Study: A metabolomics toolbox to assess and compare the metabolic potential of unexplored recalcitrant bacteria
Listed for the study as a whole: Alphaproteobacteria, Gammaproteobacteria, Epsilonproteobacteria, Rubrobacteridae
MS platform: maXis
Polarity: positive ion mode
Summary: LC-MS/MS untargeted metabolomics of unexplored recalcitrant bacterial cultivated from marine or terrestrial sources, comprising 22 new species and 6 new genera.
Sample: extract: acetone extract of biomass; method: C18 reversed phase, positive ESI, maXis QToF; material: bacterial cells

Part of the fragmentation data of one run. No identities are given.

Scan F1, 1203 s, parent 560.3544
(560.3546, 100), (309.2804, 5), (310.2842, 1), (89.0603, 1), (133.0868, 1)

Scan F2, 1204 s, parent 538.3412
(538.3417, 100), (309.2804, 4), (310.2831, 1), (89.0601, 1), (133.0870, 1)

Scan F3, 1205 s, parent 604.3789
(604.3802, 100), (309.2797, 5), (310.2835, 1), (538.3417, 1), (265.9630, 1), (133.0861, 1), (89.0599, 1), (538.8418, 1)

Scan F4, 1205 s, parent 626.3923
(626.3942, 100), (309.2802, 4), (560.3542, 2), (560.8554, 1), (310.2828, 1), (133.0863, 1)

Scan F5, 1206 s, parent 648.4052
(648.4067, 100), (309.2794, 4), (582.3671, 3), (582.8676, 2), (89.0594, 1), (310.2831, 1)

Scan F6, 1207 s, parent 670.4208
(670.4203, 100), (309.2791, 4), (604.8801, 3), (604.3818, 3), (265.9631, 2), (226.9522, 2)

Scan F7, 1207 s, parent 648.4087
(648.4061, 100), (309.2791, 4), (582.3658, 3), (582.8690, 2)

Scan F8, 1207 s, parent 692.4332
(692.4330, 100), (626.3955, 6), (626.8922, 3), (309.2796, 3), (90.9771, 3)

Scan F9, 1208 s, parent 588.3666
(588.3670, 100), (586.3708, 4), (283.2645, 3)

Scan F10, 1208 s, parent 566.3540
(566.3539, 100), (226.9520, 42), (90.9769, 17), (362.9287, 6), (158.9640, 4), (294.9392, 4)

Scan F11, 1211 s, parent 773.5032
(773.5023, 100), (226.9522, 12), (90.9770, 6), (195.0041, 5), (362.9278, 4), (549.4882, 3)

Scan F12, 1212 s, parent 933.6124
(933.6129, 100)

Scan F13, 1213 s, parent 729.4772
(729.4761, 100), (197.0813, 5)

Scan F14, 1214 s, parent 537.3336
(537.3321, 100), (265.9626, 6), (309.2783, 4), (87.0436, 1), (129.9883, 1), (310.2822, 1)

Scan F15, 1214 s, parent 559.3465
(559.3451, 100), (557.3469, 4), (309.2785, 3), (87.0446, 2), (523.3345, 1)

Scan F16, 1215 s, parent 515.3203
(515.3195, 100), (309.2792, 2)

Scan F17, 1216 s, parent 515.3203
(515.3198, 100), (309.2798, 3), (87.0441, 1)

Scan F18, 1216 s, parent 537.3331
(537.3334, 100), (535.3364, 3), (309.2793, 3), (265.9641, 2), (226.9533, 2)

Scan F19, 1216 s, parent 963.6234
(963.6235, 100), (961.6411, 2), (226.9519, 2), (681.3625, 1)

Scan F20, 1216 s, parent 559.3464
(559.3459, 100), (557.3488, 23), (309.2787, 3), (226.9517, 2)

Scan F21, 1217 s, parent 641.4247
(641.4250, 100)

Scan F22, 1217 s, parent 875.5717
(875.5714, 100), (226.9524, 2), (265.9633, 2)

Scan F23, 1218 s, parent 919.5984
(919.5967, 100), (917.6171, 2), (226.9514, 2)

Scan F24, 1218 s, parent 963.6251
(963.6239, 100), (961.6401, 21), (960.6325, 6), (90.9771, 3)

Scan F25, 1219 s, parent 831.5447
(831.5450, 100), (226.9524, 1), (763.4495, 1)

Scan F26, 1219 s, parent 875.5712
(875.5715, 100), (873.5869, 5), (226.9528, 2)

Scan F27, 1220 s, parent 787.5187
(787.5185, 100), (226.9521, 2)

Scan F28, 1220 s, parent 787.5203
(787.5192, 100), (226.9522, 3)

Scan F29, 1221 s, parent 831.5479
(831.5452, 100), (829.5617, 13), (90.9771, 6), (763.4487, 5)

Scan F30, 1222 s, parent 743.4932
(743.4927, 100), (195.0041, 18), (226.9531, 5), (90.9772, 3), (265.9615, 3)

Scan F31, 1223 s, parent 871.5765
(871.5781, 100), (869.5594, 5)

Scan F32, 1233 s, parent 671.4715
(671.4712, 100), (265.9629, 11), (226.9515, 9), (90.9768, 7)

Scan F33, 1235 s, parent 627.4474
(627.4453, 100), (626.4380, 5), (626.9396, 3)

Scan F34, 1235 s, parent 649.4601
(649.4592, 100), (648.4500, 5), (648.9505, 4)

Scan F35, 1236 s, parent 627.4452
(627.4451, 100), (226.9527, 5)

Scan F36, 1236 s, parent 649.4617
(649.4586, 100), (226.9520, 3)

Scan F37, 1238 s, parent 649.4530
(649.4576, 100), (648.4503, 6), (649.3855, 4), (648.9515, 4)

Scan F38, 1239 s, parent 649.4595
(649.4588, 100), (226.9523, 2), (242.9252, 2)

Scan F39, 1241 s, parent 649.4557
(649.4586, 100), (311.2950, 2), (309.2789, 2)

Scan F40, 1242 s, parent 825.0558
(825.0582, 100), (309.2794, 4)

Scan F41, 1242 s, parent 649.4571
(649.4589, 100), (226.9534, 2)

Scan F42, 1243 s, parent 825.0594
(824.5554, 100), (825.0568, 99), (825.5591, 54)

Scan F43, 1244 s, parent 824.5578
(824.5563, 100), (309.2794, 5)

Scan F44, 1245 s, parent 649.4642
(649.4583, 100), (646.9102, 2), (647.4098, 2), (90.9770, 1)

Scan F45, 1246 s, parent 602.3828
(602.3828, 100), (265.9626, 8), (226.9522, 8)

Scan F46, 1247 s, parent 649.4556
(649.4589, 100), (646.9123, 3), (647.4137, 2), (311.2945, 2), (309.2807, 1)

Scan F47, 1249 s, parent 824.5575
(824.5559, 100), (309.2797, 4), (822.5774, 2), (822.0808, 1), (310.2829, 1)

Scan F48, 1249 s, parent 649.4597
(649.4581, 100), (309.2785, 1), (311.2953, 1), (226.9522, 1)

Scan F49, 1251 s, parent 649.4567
(649.4570, 100), (311.2929, 1), (309.2783, 1)

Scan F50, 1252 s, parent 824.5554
(824.5558, 100), (309.2802, 6), (310.2820, 2), (822.5818, 1), (822.0803, 1)

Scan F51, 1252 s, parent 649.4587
(649.4584, 100), (615.3914, 2), (615.8951, 2), (309.2781, 1), (311.2952, 1)

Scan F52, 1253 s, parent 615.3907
(615.3899, 100), (614.4354, 4), (614.4005, 2)

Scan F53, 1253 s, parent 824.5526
(824.5546, 100), (309.2798, 5), (822.5789, 2), (310.2813, 1), (822.0765, 1)

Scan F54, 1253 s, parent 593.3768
(593.3777, 100), (199.1344, 2)

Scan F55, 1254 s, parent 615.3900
(615.3913, 100), (199.1328, 2)

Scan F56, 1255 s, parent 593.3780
(593.3777, 100), (199.1337, 3)

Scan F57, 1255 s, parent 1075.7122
(1075.7117, 100), (1073.7239, 5)

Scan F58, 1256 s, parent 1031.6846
(1031.6846, 100), (1029.7024, 5)

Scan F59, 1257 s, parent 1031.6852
(1031.6863, 100), (1029.7042, 5)

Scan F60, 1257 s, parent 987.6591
(987.6600, 100), (985.6796, 3)
